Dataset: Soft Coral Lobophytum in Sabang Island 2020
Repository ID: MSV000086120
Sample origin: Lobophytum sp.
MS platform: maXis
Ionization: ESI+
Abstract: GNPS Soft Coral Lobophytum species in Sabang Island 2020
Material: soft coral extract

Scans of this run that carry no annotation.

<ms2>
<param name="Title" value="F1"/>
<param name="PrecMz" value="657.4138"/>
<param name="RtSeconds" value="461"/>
<mass_to_charge>337.1654 339.1837 340.1867 341.1989 342.2024 355.1824 534.5216 599.3723 639.4028 640.4053 654.5677 655.3990 655.5759 657.4136</mass_to_charge>
<rel>0.025 0.133 0.030 0.095 0.022 0.013 0.014 0.019 0.106 0.049 0.057 0.081 0.027 1.000</rel>
</ms2>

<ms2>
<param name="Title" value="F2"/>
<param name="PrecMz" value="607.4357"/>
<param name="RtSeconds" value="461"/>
<mass_to_charge>93.0374 107.0562 119.0568 131.0578 133.0744 145.0761 147.0925 161.1097 187.1285 201.1439 285.2070 297.1941 305.1990 607.4332</mass_to_charge>
<rel>0.201 0.208 0.298 0.321 0.321 0.205 0.258 0.235 0.218 0.266 0.328 0.364 1.000 0.540</rel>
</ms2>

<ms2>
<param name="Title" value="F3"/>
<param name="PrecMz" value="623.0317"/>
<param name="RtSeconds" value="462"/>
<mass_to_charge>289.9315 331.9425 351.9492 393.9632 413.9696 415.9663 455.9818 475.9885 477.9842 540.0038 541.0087 558.0161 621.3948 623.0311</mass_to_charge>
<rel>0.060 0.092 0.066 0.197 0.108 0.127 0.178 0.177 0.301 0.805 0.091 0.278 0.045 1.000</rel>
</ms2>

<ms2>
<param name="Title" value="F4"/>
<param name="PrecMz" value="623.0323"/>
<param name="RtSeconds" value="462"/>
<mass_to_charge>289.9305 331.9423 351.9484 393.9626 413.9705 415.9650 455.9809 457.9790 475.9887 477.9850 540.0040 541.0051 558.0147 623.0319</mass_to_charge>
<rel>0.050 0.092 0.072 0.221 0.129 0.128 0.177 0.063 0.189 0.364 0.939 0.092 0.291 1.000</rel>
</ms2>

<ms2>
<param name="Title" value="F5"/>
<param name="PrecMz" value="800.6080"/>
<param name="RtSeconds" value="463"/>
<mass_to_charge>104.0763 124.9730 132.0756 133.0788 178.0867 184.0521 185.0555 186.0562 485.3532 797.4982 797.6262 798.5054 798.6356 800.6077</mass_to_charge>
<rel>0.149 0.015 0.069 0.013 0.017 0.590 0.052 0.014 0.015 0.042 0.033 0.020 0.029 1.000</rel>
</ms2>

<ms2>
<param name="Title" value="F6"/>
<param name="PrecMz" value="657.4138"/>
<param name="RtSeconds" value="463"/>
<mass_to_charge>84.9938 278.2719 339.1827 340.1870 341.1982 342.2008 357.1952 516.5123 534.5256 639.4062 654.5668 655.4008 655.5714 657.4131</mass_to_charge>
<rel>0.046 0.050 0.444 0.167 0.209 0.065 0.060 0.077 0.079 0.065 0.357 0.309 0.229 1.000</rel>
</ms2>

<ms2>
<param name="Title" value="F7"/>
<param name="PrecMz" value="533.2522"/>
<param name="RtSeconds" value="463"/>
<mass_to_charge>339.1833 471.2529 475.2137 486.1982 487.2436 500.2157 501.2215 505.2588 506.2592 515.2418 516.2437 517.2452 518.2305 533.2528</mass_to_charge>
<rel>0.118 0.026 0.023 0.023 0.045 0.091 0.041 0.069 0.055 0.991 0.366 0.081 0.035 1.000</rel>
</ms2>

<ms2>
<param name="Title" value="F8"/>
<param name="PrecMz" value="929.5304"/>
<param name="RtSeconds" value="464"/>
<mass_to_charge>184.0525 307.2104 491.2579 653.3155 654.3184 655.3179 679.3342 680.3385 767.4747 768.4793 926.7120 927.5807 927.7202 929.5298</mass_to_charge>
<rel>0.010 0.007 0.007 0.061 0.024 0.006 0.038 0.013 0.017 0.008 0.008 0.005 0.006 1.000</rel>
</ms2>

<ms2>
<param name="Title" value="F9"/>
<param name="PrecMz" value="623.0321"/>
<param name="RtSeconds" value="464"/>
<mass_to_charge>289.9295 331.9427 351.9510 393.9634 413.9698 415.9667 455.9827 457.9769 475.9891 477.9865 540.0043 541.0066 558.0139 623.0319</mass_to_charge>
<rel>0.045 0.084 0.058 0.163 0.102 0.108 0.159 0.045 0.158 0.290 0.789 0.075 0.265 1.000</rel>
</ms2>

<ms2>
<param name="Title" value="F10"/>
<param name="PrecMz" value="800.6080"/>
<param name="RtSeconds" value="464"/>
<mass_to_charge>86.0637 104.0763 124.9717 132.0742 178.0867 184.0517 185.0550 186.0541 361.2645 797.5037 797.6277 798.4974 798.6329 800.6072</mass_to_charge>
<rel>0.021 0.204 0.015 0.081 0.019 0.639 0.059 0.014 0.016 0.020 0.035 0.020 0.025 1.000</rel>
</ms2>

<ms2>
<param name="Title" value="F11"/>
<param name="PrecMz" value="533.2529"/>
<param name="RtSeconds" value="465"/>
<mass_to_charge>225.0242 315.1472 339.1828 340.1874 343.1830 355.0602 487.2498 501.2162 505.2580 515.2401 516.2458 517.2435 531.3380 533.2531</mass_to_charge>
<rel>0.103 0.062 0.766 0.300 0.067 0.109 0.090 0.071 0.085 0.983 0.383 0.083 0.175 1.000</rel>
</ms2>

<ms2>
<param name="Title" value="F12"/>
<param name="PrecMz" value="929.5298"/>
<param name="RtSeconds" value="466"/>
<mass_to_charge>184.0518 491.2596 517.2751 566.5551 653.3157 654.3198 655.3191 679.3307 680.3351 681.3404 767.4695 768.4768 926.7215 929.5295</mass_to_charge>
<rel>0.006 0.006 0.007 0.005 0.077 0.025 0.007 0.052 0.014 0.006 0.018 0.008 0.005 1.000</rel>
</ms2>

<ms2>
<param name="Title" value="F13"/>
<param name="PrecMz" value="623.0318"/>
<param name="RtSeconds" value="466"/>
<mass_to_charge>289.9324 331.9439 351.9495 393.9633 413.9705 415.9649 455.9823 457.9779 475.9908 477.9854 540.0037 541.0078 558.0146 623.0320</mass_to_charge>
<rel>0.037 0.082 0.061 0.143 0.099 0.115 0.137 0.038 0.145 0.282 0.778 0.091 0.272 1.000</rel>
</ms2>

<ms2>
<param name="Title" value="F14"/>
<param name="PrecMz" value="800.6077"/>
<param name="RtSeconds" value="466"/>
<mass_to_charge>86.0630 104.0762 124.9734 132.0752 133.0777 178.0866 184.0519 185.0551 186.0575 472.3553 797.5099 797.6289 798.6254 800.6081</mass_to_charge>
<rel>0.011 0.161 0.014 0.084 0.010 0.023 0.486 0.063 0.011 0.010 0.015 0.031 0.018 1.000</rel>
</ms2>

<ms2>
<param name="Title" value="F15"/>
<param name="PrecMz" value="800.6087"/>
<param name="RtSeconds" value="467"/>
<mass_to_charge>86.0626 104.0763 105.0776 132.0750 178.0858 184.0520 185.0555 186.0582 361.2631 472.3654 797.5175 797.6290 798.6459 800.6068</mass_to_charge>
<rel>0.012 0.194 0.018 0.089 0.012 0.550 0.070 0.015 0.012 0.016 0.011 0.039 0.020 1.000</rel>
</ms2>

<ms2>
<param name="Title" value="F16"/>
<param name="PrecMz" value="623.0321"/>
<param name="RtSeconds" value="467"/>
<mass_to_charge>289.9298 331.9428 351.9515 393.9626 413.9699 415.9661 455.9820 457.9774 475.9895 477.9850 540.0036 541.0079 558.0149 623.0319</mass_to_charge>
<rel>0.048 0.107 0.059 0.209 0.121 0.123 0.182 0.052 0.168 0.355 0.886 0.098 0.285 1.000</rel>
</ms2>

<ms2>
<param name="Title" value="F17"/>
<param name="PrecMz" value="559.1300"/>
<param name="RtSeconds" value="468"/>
<mass_to_charge>133.0712 213.1023 225.0367 226.0345 227.0215 286.9917 290.2333 291.1415 339.1843 357.0566 359.1930 499.3401 557.3600 559.1289</mass_to_charge>
<rel>0.023 0.018 0.043 0.018 0.028 0.017 0.024 0.017 0.052 0.051 0.017 0.018 0.165 1.000</rel>
</ms2>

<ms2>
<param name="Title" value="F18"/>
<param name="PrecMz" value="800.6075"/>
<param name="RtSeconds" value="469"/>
<mass_to_charge>104.0761 124.9715 132.0750 178.0861 184.0518 185.0552 361.2655 472.3628 485.3572 797.5002 797.6332 798.5123 798.6321 800.6075</mass_to_charge>
<rel>0.227 0.014 0.103 0.022 0.567 0.070 0.018 0.012 0.017 0.014 0.032 0.014 0.028 1.000</rel>
</ms2>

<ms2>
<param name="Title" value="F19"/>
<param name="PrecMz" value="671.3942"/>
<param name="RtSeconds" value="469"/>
<mass_to_charge>262.2389 339.1832 340.1858 341.1973 353.2009 354.2050 355.1788 356.1840 357.1905 528.5167 546.5224 627.3996 669.4137 671.3943</mass_to_charge>
<rel>0.024 0.415 0.103 0.023 0.055 0.021 0.209 0.075 0.027 0.022 0.027 0.018 0.103 1.000</rel>
</ms2>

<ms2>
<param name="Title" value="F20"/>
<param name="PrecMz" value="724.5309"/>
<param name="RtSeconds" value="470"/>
<mass_to_charge>104.0764 105.0405 119.0566 133.0741 147.0916 184.0510 203.1601 266.2711 279.2552 361.2652 362.2666 364.2519 583.5055 721.4844</mass_to_charge>
<rel>0.115 0.101 0.117 0.113 0.083 0.157 0.144 0.095 0.150 1.000 0.286 0.320 0.127 0.083</rel>
</ms2>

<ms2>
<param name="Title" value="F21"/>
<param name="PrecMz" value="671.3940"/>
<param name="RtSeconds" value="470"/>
<mass_to_charge>262.2384 339.1829 340.1869 341.1956 353.1990 354.2026 355.1782 356.1817 528.5123 546.5210 627.4066 668.4017 669.4135 671.3932</mass_to_charge>
<rel>0.022 0.518 0.117 0.027 0.073 0.035 0.294 0.062 0.028 0.030 0.028 0.019 0.151 1.000</rel>
</ms2>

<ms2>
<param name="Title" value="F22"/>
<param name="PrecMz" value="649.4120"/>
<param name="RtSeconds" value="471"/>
<mass_to_charge>163.0522 165.0678 203.0874 204.0909 283.1555 301.1688 333.1949 334.1990 373.2285 374.2341 503.4992 521.5114 522.5216 523.5247</mass_to_charge>
<rel>0.131 0.233 1.000 0.186 0.118 0.215 0.850 0.182 0.636 0.190 0.130 0.148 0.865 0.339</rel>
</ms2>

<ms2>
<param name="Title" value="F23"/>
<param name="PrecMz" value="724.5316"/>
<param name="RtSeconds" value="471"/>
<mass_to_charge>104.0768 121.0727 133.0751 184.0517 203.1595 266.2701 269.2119 279.2537 313.2623 361.2632 362.2675 364.2510 369.1958 399.2059</mass_to_charge>
<rel>0.130 0.086 0.082 0.153 0.111 0.081 0.079 0.173 0.161 1.000 0.299 0.268 0.180 0.102</rel>
</ms2>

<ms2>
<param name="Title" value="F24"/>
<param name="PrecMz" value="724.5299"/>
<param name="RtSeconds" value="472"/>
<mass_to_charge>104.0759 133.0744 184.0518 203.1604 266.2686 279.2540 307.2159 313.2614 353.1986 361.2647 362.2676 364.2531 399.2075 583.5083</mass_to_charge>
<rel>0.137 0.083 0.148 0.125 0.129 0.141 0.096 0.180 0.094 1.000 0.226 0.257 0.245 0.123</rel>
</ms2>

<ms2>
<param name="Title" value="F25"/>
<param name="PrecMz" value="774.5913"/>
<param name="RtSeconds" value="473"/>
<mass_to_charge>104.0763 132.0752 163.9868 178.0869 184.0519 185.0555 186.0570 397.1982 731.5008 732.5062 771.4198 771.6022 772.6317 774.5917</mass_to_charge>
<rel>0.168 0.074 0.016 0.020 0.763 0.075 0.044 0.023 0.027 0.024 0.017 0.027 0.029 1.000</rel>
</ms2>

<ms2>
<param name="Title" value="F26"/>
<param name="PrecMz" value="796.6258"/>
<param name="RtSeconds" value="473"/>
<mass_to_charge>104.0766 124.9722 132.0755 178.0840 184.0519 185.0550 283.1919 633.4571 634.4551 794.5953 796.6223</mass_to_charge>
<rel>0.133 0.014 0.045 0.011 1.000 0.064 0.012 0.016 0.011 0.014 0.053</rel>
</ms2>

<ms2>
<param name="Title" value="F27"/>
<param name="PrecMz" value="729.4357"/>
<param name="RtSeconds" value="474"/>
<mass_to_charge>184.0521 321.3015 339.1823 340.1888 353.1997 354.2026 357.1949 399.2068 400.2116 401.2131 669.4055 726.5853 727.4229 729.4351</mass_to_charge>
<rel>0.117 0.013 0.037 0.010 0.247 0.063 0.012 0.685 0.183 0.035 0.014 0.018 0.017 1.000</rel>
</ms2>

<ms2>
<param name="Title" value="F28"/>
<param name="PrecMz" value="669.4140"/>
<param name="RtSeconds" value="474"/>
<mass_to_charge>262.2357 339.1826 340.1874 341.1974 353.1994 354.2035 355.1758 355.2114 528.5128 529.5137 546.5207 666.5648 667.5248 669.4136</mass_to_charge>
<rel>0.054 0.152 0.040 0.061 0.260 0.094 0.036 0.039 0.094 0.041 0.110 0.036 0.033 1.000</rel>
</ms2>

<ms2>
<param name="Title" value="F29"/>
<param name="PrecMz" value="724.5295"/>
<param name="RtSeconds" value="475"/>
<mass_to_charge>104.0767 132.0754 184.0524 203.1610 266.2679 279.2546 339.1844 353.1992 361.2639 362.2686 364.2528 399.2063 400.2104 583.5074</mass_to_charge>
<rel>0.070 0.053 0.065 0.046 0.054 0.071 0.059 0.309 0.477 0.161 0.138 1.000 0.061 0.041</rel>
</ms2>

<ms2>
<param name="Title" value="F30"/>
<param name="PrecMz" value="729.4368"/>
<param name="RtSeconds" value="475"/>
<mass_to_charge>104.0759 184.0521 321.3047 339.1830 353.1982 354.2030 369.1958 399.2065 400.2107 401.2118 669.4148 726.5826 727.4152 729.4357</mass_to_charge>
<rel>0.012 0.153 0.016 0.057 0.304 0.062 0.014 0.871 0.228 0.032 0.011 0.026 0.022 1.000</rel>
</ms2>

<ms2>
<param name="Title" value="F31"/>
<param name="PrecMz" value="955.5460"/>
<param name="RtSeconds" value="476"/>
<mass_to_charge>333.2311 381.1951 517.2780 679.3307 680.3387 681.3327 793.4933 794.4949 952.5927 953.5225 955.5453</mass_to_charge>
<rel>0.006 0.007 0.007 0.103 0.038 0.008 0.013 0.005 0.005 0.007 1.000</rel>
</ms2>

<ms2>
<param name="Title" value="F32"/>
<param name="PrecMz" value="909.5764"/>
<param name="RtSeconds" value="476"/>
<mass_to_charge>184.0520 441.2154 459.3021 460.3056 473.2466 501.2411 755.4322 849.5526 850.5591 851.5580 905.5276 906.5324 907.5403 909.5751</mass_to_charge>
<rel>0.030 0.016 0.190 0.054 0.035 0.072 0.015 0.085 0.039 0.025 0.095 0.203 0.088 1.000</rel>
</ms2>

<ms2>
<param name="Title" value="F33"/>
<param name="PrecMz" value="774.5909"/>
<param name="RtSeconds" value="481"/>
<mass_to_charge>104.0762 131.0579 132.0752 135.0899 147.0928 159.0932 184.0521 185.0553 215.1600 285.2069 307.2144 308.2181 359.2491 774.5913</mass_to_charge>
<rel>0.188 0.051 0.090 0.070 0.045 0.043 0.625 0.065 0.046 0.051 0.314 0.077 0.065 1.000</rel>
</ms2>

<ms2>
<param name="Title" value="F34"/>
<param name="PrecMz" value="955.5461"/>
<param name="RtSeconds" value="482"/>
<mass_to_charge>184.0514 331.2160 359.2509 491.2592 623.4055 653.3144 654.3204 655.3212 679.3311 705.3501 706.3549 793.4842 794.4918 955.5452</mass_to_charge>
<rel>0.008 0.013 0.010 0.009 0.008 0.093 0.026 0.010 0.021 0.034 0.014 0.022 0.008 1.000</rel>
</ms2>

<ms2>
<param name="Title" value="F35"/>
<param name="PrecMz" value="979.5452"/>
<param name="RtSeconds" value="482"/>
<mass_to_charge>405.1290 677.3133 678.3190 679.3148 705.3496 706.3463 817.4898 818.4966 979.5449</mass_to_charge>
<rel>0.009 0.056 0.019 0.007 0.045 0.016 0.010 0.005 1.000</rel>
</ms2>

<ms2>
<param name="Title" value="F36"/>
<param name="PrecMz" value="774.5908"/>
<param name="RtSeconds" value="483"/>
<mass_to_charge>104.0767 124.9727 132.0747 133.0769 178.0865 184.0515 185.0549 186.0566 307.2151 440.3142 771.6100 772.5228 772.6198 774.5912</mass_to_charge>
<rel>0.149 0.016 0.066 0.015 0.016 0.544 0.077 0.017 0.031 0.017 0.017 0.016 0.017 1.000</rel>
</ms2>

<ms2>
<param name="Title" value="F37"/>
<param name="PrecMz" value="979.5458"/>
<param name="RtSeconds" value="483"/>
<mass_to_charge>184.0516 347.0860 405.1305 515.2631 623.4095 625.4189 659.4240 677.3159 678.3221 705.3494 706.3486 817.4866 818.5004 979.5458</mass_to_charge>
<rel>0.012 0.013 0.009 0.011 0.012 0.007 0.006 0.080 0.021 0.056 0.026 0.024 0.009 1.000</rel>
</ms2>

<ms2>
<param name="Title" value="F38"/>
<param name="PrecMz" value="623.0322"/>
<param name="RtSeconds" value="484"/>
<mass_to_charge>289.9309 331.9438 339.1825 340.1862 393.9632 413.9695 415.9644 455.9827 475.9883 477.9844 540.0035 541.0032 558.0145 623.0315</mass_to_charge>
<rel>0.066 0.087 0.292 0.062 0.161 0.097 0.103 0.145 0.141 0.310 0.830 0.102 0.254 1.000</rel>
</ms2>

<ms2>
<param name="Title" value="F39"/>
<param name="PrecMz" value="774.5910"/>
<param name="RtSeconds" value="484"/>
<mass_to_charge>104.0761 124.9705 132.0749 133.0768 163.9852 178.0851 184.0521 185.0548 186.0585 307.2141 449.2607 731.4917 771.6078 774.5916</mass_to_charge>
<rel>0.196 0.011 0.069 0.017 0.013 0.014 0.562 0.062 0.014 0.021 0.015 0.012 0.021 1.000</rel>
</ms2>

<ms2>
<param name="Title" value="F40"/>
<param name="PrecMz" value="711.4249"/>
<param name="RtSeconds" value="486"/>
<mass_to_charge>184.0518 321.1714 353.1990 354.2033 355.2087 381.1959 382.1986 395.2982 651.4030 652.4084 653.4153 654.4187 708.5114 711.4263</mass_to_charge>
<rel>0.292 0.108 0.655 0.188 0.047 0.239 0.053 0.054 0.397 0.238 0.190 0.086 0.141 1.000</rel>
</ms2>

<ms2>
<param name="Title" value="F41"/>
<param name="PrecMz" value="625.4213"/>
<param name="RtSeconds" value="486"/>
<mass_to_charge>339.1835 340.1888 393.9630 413.9720 455.9824 475.9902 477.9839 540.0040 541.0074 558.0166 622.0287 623.0314 623.4058 625.4224</mass_to_charge>
<rel>0.087 0.022 0.034 0.025 0.028 0.027 0.048 0.122 0.026 0.048 1.000 0.244 0.053 0.039</rel>
</ms2>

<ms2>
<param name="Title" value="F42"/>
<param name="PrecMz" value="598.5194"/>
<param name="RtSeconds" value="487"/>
<mass_to_charge>133.0748 189.1437 321.1720 322.1715 381.1953 382.1971 383.2084 397.1896 539.3486 541.3701 542.3740 595.3975 596.4188 596.4876</mass_to_charge>
<rel>0.091 0.123 0.460 0.093 1.000 0.232 0.141 0.109 0.287 0.555 0.160 0.128 0.099 0.347</rel>
</ms2>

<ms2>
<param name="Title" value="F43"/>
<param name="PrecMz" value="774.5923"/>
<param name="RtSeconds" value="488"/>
<mass_to_charge>86.0627 104.0765 132.0753 178.0852 184.0516 185.0549 186.0572 353.1990 428.3671 449.2607 731.5007 771.6058 772.6187 774.5906</mass_to_charge>
<rel>0.022 0.178 0.078 0.026 0.791 0.088 0.023 0.078 0.017 0.218 0.016 0.020 0.022 1.000</rel>
</ms2>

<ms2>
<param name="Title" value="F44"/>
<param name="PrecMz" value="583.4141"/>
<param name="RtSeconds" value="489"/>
<mass_to_charge>119.0572 133.0742 143.0596 145.0761 157.0770 159.0927 169.0787 171.0941 173.1095 183.0937 195.0972 197.1116 199.1292 209.1135</mass_to_charge>
<rel>0.671 0.570 0.699 0.702 1.000 0.607 0.622 0.947 0.842 0.743 0.563 0.559 0.664 0.783</rel>
</ms2>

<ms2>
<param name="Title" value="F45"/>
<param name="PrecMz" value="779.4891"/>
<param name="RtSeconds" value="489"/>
<mass_to_charge>104.0769 184.0513 185.0551 196.0541 353.1984 354.2013 449.2615 450.2663 638.3890 775.5913 776.5980 777.4583 777.6028 779.4890</mass_to_charge>
<rel>0.125 0.845 0.082 0.098 0.219 0.084 0.704 0.257 0.050 0.326 0.417 0.065 0.113 1.000</rel>
</ms2>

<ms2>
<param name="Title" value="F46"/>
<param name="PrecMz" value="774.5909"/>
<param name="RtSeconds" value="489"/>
<mass_to_charge>104.0760 120.9384 132.0747 163.9828 184.0518 185.0556 186.0560 353.2002 428.3662 449.2637 731.5007 771.6095 772.6220 774.5906</mass_to_charge>
<rel>0.151 0.018 0.091 0.016 1.000 0.086 0.029 0.034 0.019 0.078 0.017 0.032 0.027 0.981</rel>
</ms2>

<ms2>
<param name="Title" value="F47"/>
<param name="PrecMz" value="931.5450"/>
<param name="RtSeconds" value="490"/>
<mass_to_charge>184.0527 566.5513 655.3351 656.3361 679.3299 680.3334 765.4601 766.4706 769.4891 770.4977 927.7266 928.7064 929.6827 931.5449</mass_to_charge>
<rel>0.024 0.018 0.041 0.025 0.070 0.024 0.010 0.008 0.011 0.012 0.008 0.012 0.008 1.000</rel>
</ms2>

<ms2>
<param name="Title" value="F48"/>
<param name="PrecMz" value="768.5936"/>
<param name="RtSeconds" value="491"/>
<mass_to_charge>86.0635 124.9715 184.0520 185.0546 489.2413 490.2468 517.2734 518.2780 765.4579 766.4615 768.5930</mass_to_charge>
<rel>0.011 0.024 1.000 0.059 0.086 0.034 0.085 0.021 0.583 0.332 0.068</rel>
</ms2>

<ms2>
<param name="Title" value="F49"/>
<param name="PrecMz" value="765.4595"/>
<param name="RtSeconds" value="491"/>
<mass_to_charge>86.0636 124.9718 161.1085 184.0520 185.0550 305.1975 489.2426 490.2442 517.2744 518.2775 519.2812 762.5438 763.4990 765.4581</mass_to_charge>
<rel>0.010 0.017 0.009 0.830 0.027 0.010 0.166 0.046 0.130 0.040 0.011 0.011 0.014 1.000</rel>
</ms2>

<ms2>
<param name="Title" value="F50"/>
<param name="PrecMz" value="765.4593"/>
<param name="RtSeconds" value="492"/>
<mass_to_charge>124.9717 184.0522 185.0553 321.3064 489.2436 490.2445 517.2737 518.2786 763.5062 765.4590</mass_to_charge>
<rel>0.024 1.000 0.037 0.011 0.075 0.025 0.056 0.012 0.017 0.428</rel>
</ms2>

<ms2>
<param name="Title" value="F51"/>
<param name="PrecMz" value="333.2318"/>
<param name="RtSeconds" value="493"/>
<mass_to_charge>91.0216 93.0388 105.0389 107.0554 109.0714 119.0572 131.0591 143.0601 145.0750 157.0749 159.0934 183.0953 185.1092 253.1794</mass_to_charge>
<rel>0.520 0.476 1.000 0.372 0.340 0.796 0.434 0.407 0.700 0.450 0.406 0.440 0.319 0.316</rel>
</ms2>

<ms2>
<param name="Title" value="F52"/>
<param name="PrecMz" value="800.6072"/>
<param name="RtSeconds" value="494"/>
<mass_to_charge>86.0630 104.0764 105.0799 124.9717 132.0751 178.0854 184.0519 185.0559 333.2315 428.3662 472.3625 797.6302 798.6335 800.6070</mass_to_charge>
<rel>0.010 0.163 0.009 0.008 0.068 0.012 0.289 0.034 0.029 0.010 0.010 0.015 0.013 1.000</rel>
</ms2>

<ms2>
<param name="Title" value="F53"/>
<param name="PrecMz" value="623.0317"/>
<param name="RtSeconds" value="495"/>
<mass_to_charge>331.9428 339.1833 340.1863 351.9508 393.9637 413.9710 415.9667 455.9810 475.9900 477.9849 540.0038 541.0065 558.0145 623.0320</mass_to_charge>
<rel>0.062 0.586 0.140 0.053 0.159 0.072 0.096 0.129 0.150 0.283 0.799 0.099 0.265 1.000</rel>
</ms2>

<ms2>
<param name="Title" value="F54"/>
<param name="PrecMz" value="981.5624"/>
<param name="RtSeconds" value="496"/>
<mass_to_charge>339.1823 623.4128 624.4136 625.4167 653.3151 679.3328 680.3421 705.3475 731.3603 732.3631 819.5038 820.5096 979.5697 981.5606</mass_to_charge>
<rel>0.009 0.026 0.014 0.010 0.023 0.034 0.021 0.018 0.027 0.013 0.014 0.009 0.008 1.000</rel>
</ms2>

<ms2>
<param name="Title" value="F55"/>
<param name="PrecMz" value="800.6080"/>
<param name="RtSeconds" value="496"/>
<mass_to_charge>104.0763 105.0791 132.0754 133.0756 178.0845 184.0522 185.0556 307.2135 385.2660 428.3668 544.3656 797.6280 798.6357 800.6079</mass_to_charge>
<rel>0.210 0.010 0.095 0.010 0.019 0.305 0.024 0.018 0.009 0.011 0.009 0.012 0.011 1.000</rel>
</ms2>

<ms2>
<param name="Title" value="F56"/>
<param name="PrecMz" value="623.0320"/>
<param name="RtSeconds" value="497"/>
<mass_to_charge>331.9445 339.1832 340.1873 351.9509 393.9638 413.9693 415.9655 455.9815 475.9890 477.9854 540.0040 541.0068 558.0142 623.0308</mass_to_charge>
<rel>0.062 0.467 0.075 0.070 0.195 0.135 0.106 0.159 0.164 0.312 0.902 0.077 0.290 1.000</rel>
</ms2>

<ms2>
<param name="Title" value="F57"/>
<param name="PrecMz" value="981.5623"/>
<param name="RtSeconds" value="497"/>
<mass_to_charge>623.4084 653.3185 654.3237 679.3406 680.3360 705.3503 731.3657 732.3667 819.5076 820.5095 981.5613</mass_to_charge>
<rel>0.006 0.030 0.010 0.009 0.007 0.007 0.049 0.014 0.015 0.006 1.000</rel>
</ms2>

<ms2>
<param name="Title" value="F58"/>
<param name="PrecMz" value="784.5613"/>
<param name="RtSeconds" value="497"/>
<mass_to_charge>91.0224 104.0763 132.0746 184.0516 185.0542 196.0532 263.2229 273.2080 280.2504 361.2682 552.4763 770.5609 781.5004 782.6032</mass_to_charge>
<rel>0.083 0.120 0.092 1.000 0.083 0.091 0.117 0.162 0.344 0.078 0.121 0.118 0.153 0.100</rel>
</ms2>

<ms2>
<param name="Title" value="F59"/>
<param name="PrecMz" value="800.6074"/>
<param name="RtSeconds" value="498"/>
<mass_to_charge>86.0625 104.0766 105.0792 132.0749 178.0853 184.0520 185.0562 307.2123 428.3693 472.3582 544.3599 797.6309 798.5779 800.6071</mass_to_charge>
<rel>0.011 0.189 0.014 0.085 0.023 0.282 0.029 0.014 0.013 0.009 0.010 0.013 0.008 1.000</rel>
</ms2>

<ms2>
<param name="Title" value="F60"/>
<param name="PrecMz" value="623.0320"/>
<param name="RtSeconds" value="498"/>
<mass_to_charge>331.9443 339.1835 340.1868 351.9510 393.9623 413.9698 415.9669 455.9838 475.9900 477.9847 540.0033 541.0065 558.0153 623.0311</mass_to_charge>
<rel>0.069 0.539 0.091 0.056 0.157 0.102 0.090 0.147 0.149 0.285 0.768 0.076 0.258 1.000</rel>
</ms2>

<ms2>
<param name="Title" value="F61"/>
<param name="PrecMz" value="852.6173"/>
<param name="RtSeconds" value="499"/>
<mass_to_charge>85.0669 113.1023 141.1369 184.0523 425.2988 428.3116 665.5942 666.5910 667.6027 668.6074 669.6066 848.5981 849.5939 850.6006</mass_to_charge>
<rel>0.092 0.060 0.054 0.337 0.066 0.088 0.082 0.055 1.000 0.604 0.153 0.044 0.157 0.099</rel>
</ms2>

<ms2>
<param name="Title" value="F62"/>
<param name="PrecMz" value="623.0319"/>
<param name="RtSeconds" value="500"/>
<mass_to_charge>331.9430 339.1830 340.1862 351.9514 393.9621 413.9711 415.9645 455.9826 475.9892 477.9855 540.0042 541.0065 558.0147 623.0314</mass_to_charge>
<rel>0.096 0.298 0.077 0.071 0.179 0.116 0.130 0.164 0.171 0.320 0.826 0.094 0.255 1.000</rel>
</ms2>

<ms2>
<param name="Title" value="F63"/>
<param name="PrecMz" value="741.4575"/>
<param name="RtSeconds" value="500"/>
<mass_to_charge>124.9716 184.0519 185.0550 307.2143 469.2762 491.2585 492.2629 493.2673 555.4965 556.4955 613.5547 738.5527 739.5558 741.4581</mass_to_charge>
<rel>0.015 0.728 0.041 0.034 0.014 0.240 0.074 0.014 0.034 0.013 0.015 0.033 0.022 1.000</rel>
</ms2>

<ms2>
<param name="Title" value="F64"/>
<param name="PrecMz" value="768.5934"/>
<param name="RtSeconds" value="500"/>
<mass_to_charge>86.0636 124.9723 184.0521 185.0559 186.0570 321.3050 491.2576 492.2607 515.2587 516.2626 765.4575 766.4633 768.5945</mass_to_charge>
<rel>0.012 0.018 1.000 0.052 0.011 0.015 0.049 0.016 0.061 0.020 0.356 0.203 0.064</rel>
</ms2>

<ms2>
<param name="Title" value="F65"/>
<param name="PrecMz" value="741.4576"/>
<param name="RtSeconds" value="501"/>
<mass_to_charge>124.9715 135.0897 184.0520 185.0546 307.2139 313.2608 331.2156 491.2584 492.2604 493.2677 555.4943 738.5533 739.5560 741.4573</mass_to_charge>
<rel>0.025 0.020 1.000 0.055 0.053 0.023 0.024 0.268 0.077 0.025 0.022 0.026 0.018 0.879</rel>
</ms2>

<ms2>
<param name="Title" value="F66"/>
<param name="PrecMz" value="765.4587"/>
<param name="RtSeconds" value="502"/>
<mass_to_charge>124.9713 146.9558 184.0520 185.0554 243.0675 321.3058 491.2579 492.2626 497.3040 515.2583 516.2619 762.4911 763.5010 765.4578</mass_to_charge>
<rel>0.021 0.015 1.000 0.041 0.021 0.022 0.166 0.031 0.023 0.160 0.055 0.020 0.163 0.944</rel>
</ms2>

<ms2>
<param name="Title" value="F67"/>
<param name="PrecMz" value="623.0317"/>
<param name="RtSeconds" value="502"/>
<mass_to_charge>331.9444 339.1832 351.9500 393.9623 413.9689 415.9664 455.9827 457.9789 475.9894 477.9849 540.0039 541.0070 558.0148 623.0322</mass_to_charge>
<rel>0.091 0.188 0.060 0.197 0.094 0.120 0.159 0.056 0.172 0.318 0.909 0.086 0.321 1.000</rel>
</ms2>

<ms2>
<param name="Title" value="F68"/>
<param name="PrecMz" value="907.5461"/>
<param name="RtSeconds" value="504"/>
<mass_to_charge>104.0771 184.0534 207.9782 538.5152 655.3295 657.3371 698.4260 699.4324 738.4629 741.4543 742.4625 904.5989 905.5949 907.5463</mass_to_charge>
<rel>0.086 0.079 0.048 0.041 0.081 0.043 0.049 0.045 0.055 0.047 0.041 0.062 0.056 1.000</rel>
</ms2>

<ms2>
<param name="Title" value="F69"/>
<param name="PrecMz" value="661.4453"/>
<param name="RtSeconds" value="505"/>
<mass_to_charge>323.1853 324.1873 339.1808 341.1997 357.1934 358.1984 359.2086 361.2257 362.2283 516.5095 534.5208 658.4335 659.4352 661.4445</mass_to_charge>
<rel>0.129 0.049 0.082 0.051 0.548 0.124 0.069 1.000 0.223 0.042 0.046 0.035 0.112 0.714</rel>
</ms2>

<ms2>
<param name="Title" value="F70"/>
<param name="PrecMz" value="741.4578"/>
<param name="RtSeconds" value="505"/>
<mass_to_charge>124.9725 184.0517 185.0549 313.2602 489.2433 490.2437 491.2534 493.2708 494.2793 555.4913 613.5593 614.5537 681.4800 741.4550</mass_to_charge>
<rel>0.017 1.000 0.049 0.020 0.055 0.014 0.023 0.038 0.014 0.012 0.017 0.015 0.016 0.381</rel>
</ms2>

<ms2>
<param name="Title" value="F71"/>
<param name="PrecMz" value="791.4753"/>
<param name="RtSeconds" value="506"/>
<mass_to_charge>104.0766 184.0523 489.2418 490.2448 543.2913 544.2929 607.5055 731.5013 732.5047 733.5093 788.5790 789.5251 789.6069 791.4739</mass_to_charge>
<rel>0.037 0.585 0.236 0.087 0.087 0.038 0.020 0.056 0.024 0.020 0.075 0.045 0.057 1.000</rel>
</ms2>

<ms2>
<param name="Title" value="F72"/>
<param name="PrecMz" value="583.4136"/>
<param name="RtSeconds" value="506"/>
<mass_to_charge>119.0562 133.0749 143.0593 145.0754 157.0770 159.0923 171.0942 173.1096 183.0948 195.0956 197.1120 209.1132 261.1474 283.1927</mass_to_charge>
<rel>0.631 0.629 0.524 0.636 1.000 0.458 0.603 0.677 0.624 0.495 0.460 0.724 0.459 0.472</rel>
</ms2>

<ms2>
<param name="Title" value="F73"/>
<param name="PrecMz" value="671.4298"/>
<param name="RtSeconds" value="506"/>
<mass_to_charge>262.2373 339.1829 341.1982 342.2029 343.2065 353.1988 354.2014 355.2103 528.5120 529.5155 546.5229 547.5265 669.4178 671.4294</mass_to_charge>
<rel>0.038 0.021 0.606 0.137 0.022 0.255 0.064 0.017 0.070 0.021 0.077 0.026 0.042 1.000</rel>
</ms2>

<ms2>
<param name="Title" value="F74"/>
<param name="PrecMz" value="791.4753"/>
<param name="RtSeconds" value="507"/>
<mass_to_charge>104.0765 124.9711 132.0736 184.0515 185.0563 607.5088 731.4999 732.5023 770.5671 771.5812 788.6062 789.5253 789.5992 791.4779</mass_to_charge>
<rel>0.069 0.023 0.034 1.000 0.030 0.028 0.064 0.042 0.029 0.028 0.147 0.073 0.101 0.126</rel>
</ms2>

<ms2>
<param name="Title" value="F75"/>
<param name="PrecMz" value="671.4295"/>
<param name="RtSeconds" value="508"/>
<mass_to_charge>262.2373 339.1826 340.1857 341.1985 342.2023 353.1994 354.2014 356.3437 528.5110 529.5157 546.5239 547.5251 669.4169 671.4283</mass_to_charge>
<rel>0.107 0.113 0.046 0.814 0.180 0.374 0.120 0.069 0.115 0.054 0.175 0.057 0.100 1.000</rel>
</ms2>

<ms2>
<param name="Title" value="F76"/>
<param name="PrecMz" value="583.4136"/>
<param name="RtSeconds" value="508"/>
<mass_to_charge>119.0573 131.0573 133.0736 143.0598 145.0753 147.0900 157.0768 159.0926 171.0942 173.1096 183.0955 195.0969 209.1138 249.1455</mass_to_charge>
<rel>0.554 0.495 0.605 0.656 0.737 0.489 1.000 0.566 0.847 0.916 0.678 0.558 0.927 0.501</rel>
</ms2>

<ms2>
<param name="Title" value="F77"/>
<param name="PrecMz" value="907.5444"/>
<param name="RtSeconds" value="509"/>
<mass_to_charge>104.0758 132.0757 184.0516 207.9791 314.2636 651.3009 652.3104 659.3621 660.3666 698.4336 745.4885 767.4661 768.4755 907.5449</mass_to_charge>
<rel>0.010 0.014 0.012 0.007 0.007 0.024 0.011 0.065 0.029 0.006 0.012 0.008 0.007 1.000</rel>
</ms2>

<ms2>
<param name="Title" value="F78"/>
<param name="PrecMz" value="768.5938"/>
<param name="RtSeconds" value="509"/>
<mass_to_charge>124.9731 184.0518 185.0558 321.3036 361.2666 491.2564 492.2588 517.2744 518.2786 765.5119 766.5127 768.5916</mass_to_charge>
<rel>0.020 1.000 0.050 0.016 0.011 0.049 0.016 0.048 0.011 0.030 0.023 0.065</rel>
</ms2>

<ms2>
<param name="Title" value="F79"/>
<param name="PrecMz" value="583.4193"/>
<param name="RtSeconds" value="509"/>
<mass_to_charge>107.0552 119.0570 121.0731 133.0742 135.0903 145.0766 157.0766 159.0932 171.0946 173.1097 183.0958 185.1104 197.1118 209.1124</mass_to_charge>
<rel>0.582 0.702 0.602 0.851 0.671 0.765 1.000 0.830 0.790 0.903 0.648 0.583 0.593 0.708</rel>
</ms2>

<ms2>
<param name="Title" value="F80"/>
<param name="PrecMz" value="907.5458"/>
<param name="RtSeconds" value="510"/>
<mass_to_charge>104.0766 132.0762 184.0512 207.9806 651.3008 659.3660 660.3586 698.4225 745.4905 767.4718 768.4738 851.5615 904.5955 907.5453</mass_to_charge>
<rel>0.041 0.026 0.024 0.013 0.029 0.094 0.021 0.018 0.019 0.112 0.059 0.018 0.013 1.000</rel>
</ms2>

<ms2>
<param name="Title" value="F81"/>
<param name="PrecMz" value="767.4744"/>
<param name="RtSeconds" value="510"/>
<mass_to_charge>184.0516 185.0554 321.3042 333.2327 489.2421 491.2575 492.2615 493.2637 517.2750 518.2754 519.2842 764.5667 765.5139 767.4736</mass_to_charge>
<rel>0.458 0.023 0.009 0.014 0.008 0.134 0.038 0.010 0.094 0.029 0.011 0.009 0.015 1.000</rel>
</ms2>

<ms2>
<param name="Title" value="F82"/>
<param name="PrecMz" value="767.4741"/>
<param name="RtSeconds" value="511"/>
<mass_to_charge>135.0903 161.1080 184.0518 185.0552 243.0669 307.2130 333.2322 491.2582 492.2623 493.2628 517.2744 518.2783 519.2808 767.4733</mass_to_charge>
<rel>0.009 0.007 0.230 0.011 0.008 0.010 0.016 0.166 0.045 0.009 0.117 0.038 0.009 1.000</rel>
</ms2>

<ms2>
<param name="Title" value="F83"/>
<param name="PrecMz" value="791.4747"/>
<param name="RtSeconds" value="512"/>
<mass_to_charge>104.0763 184.0518 243.0681 515.2584 516.2610 517.2726 518.2790 731.4977 772.5759 788.5829 789.5311 789.5666 789.6061 791.4739</mass_to_charge>
<rel>0.023 0.151 0.018 0.149 0.052 0.146 0.042 0.012 0.022 0.027 0.015 0.015 0.016 1.000</rel>
</ms2>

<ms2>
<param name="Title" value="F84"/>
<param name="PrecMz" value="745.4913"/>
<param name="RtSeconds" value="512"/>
<mass_to_charge>93.0373 135.0901 161.1088 173.1100 175.1258 184.0517 185.0552 215.1605 241.1793 259.1890 307.2140 308.2175 333.2324 334.2343</mass_to_charge>
<rel>0.037 0.046 0.045 0.029 0.033 1.000 0.073 0.045 0.045 0.047 0.154 0.033 0.125 0.035</rel>
</ms2>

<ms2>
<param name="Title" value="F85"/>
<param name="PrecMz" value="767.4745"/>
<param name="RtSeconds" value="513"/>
<mass_to_charge>86.0624 104.0756 124.9707 161.1080 175.1273 184.0518 185.0551 321.3029 333.2315 491.2583 492.2603 517.2742 518.2766 767.4742</mass_to_charge>
<rel>0.013 0.012 0.015 0.018 0.013 0.915 0.043 0.020 0.034 0.174 0.054 0.149 0.060 1.000</rel>
</ms2>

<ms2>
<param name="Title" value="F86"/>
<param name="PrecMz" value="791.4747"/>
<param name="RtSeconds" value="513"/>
<mass_to_charge>104.0763 132.0739 184.0519 515.2587 516.2635 517.2742 518.2760 731.4998 772.5765 773.5760 788.5981 789.5264 789.6015 791.4745</mass_to_charge>
<rel>0.087 0.033 0.496 0.192 0.044 0.135 0.044 0.041 0.090 0.035 0.079 0.040 0.058 1.000</rel>
</ms2>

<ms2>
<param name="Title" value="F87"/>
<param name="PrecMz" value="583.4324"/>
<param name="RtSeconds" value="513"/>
<mass_to_charge>119.0570 121.0732 133.0741 145.0745 147.0932 157.0785 159.0938 161.1085 171.0927 173.1104 307.2145 333.2318 355.1765 583.4318</mass_to_charge>
<rel>0.458 0.559 0.451 0.430 0.502 0.461 0.500 0.486 0.401 0.370 0.643 0.376 0.401 1.000</rel>
</ms2>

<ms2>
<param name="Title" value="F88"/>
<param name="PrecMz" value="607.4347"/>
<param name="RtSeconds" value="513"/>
<mass_to_charge>133.0750 149.1064 161.1088 171.0949 173.1112 184.0541 187.1279 257.1765 333.2326 355.1791 356.1855 604.4229 605.4323 607.4310</mass_to_charge>
<rel>0.124 0.258 0.142 0.120 0.168 0.132 0.120 0.123 0.132 1.000 0.167 0.140 0.153 0.384</rel>
</ms2>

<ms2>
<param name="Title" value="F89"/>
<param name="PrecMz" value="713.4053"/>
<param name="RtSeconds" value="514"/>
<mass_to_charge>184.0522 223.1131 321.1690 325.2632 353.1988 355.1783 356.1844 381.1952 382.1999 651.4020 653.3841 654.3836 711.4261 713.4036</mass_to_charge>
<rel>0.819 0.092 0.145 0.153 0.232 0.153 0.101 0.441 0.122 0.177 0.234 0.132 0.562 1.000</rel>
</ms2>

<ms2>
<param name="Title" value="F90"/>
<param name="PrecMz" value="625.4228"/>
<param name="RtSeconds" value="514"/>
<mass_to_charge>339.1823 340.1866 393.9629 413.9704 455.9826 475.9894 477.9857 540.0031 541.0074 558.0140 622.0286 623.0310 623.4076 625.4215</mass_to_charge>
<rel>0.286 0.063 0.032 0.020 0.028 0.026 0.057 0.132 0.026 0.047 1.000 0.243 0.024 0.317</rel>
</ms2>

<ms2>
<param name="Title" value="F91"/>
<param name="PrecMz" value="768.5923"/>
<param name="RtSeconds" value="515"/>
<mass_to_charge>86.0634 104.0772 124.9728 184.0518 185.0554 321.3039 491.2587 517.2726 709.5114 765.4761 766.5695 768.5919</mass_to_charge>
<rel>0.017 0.014 0.022 1.000 0.065 0.021 0.047 0.027 0.013 0.010 0.014 0.069</rel>
</ms2>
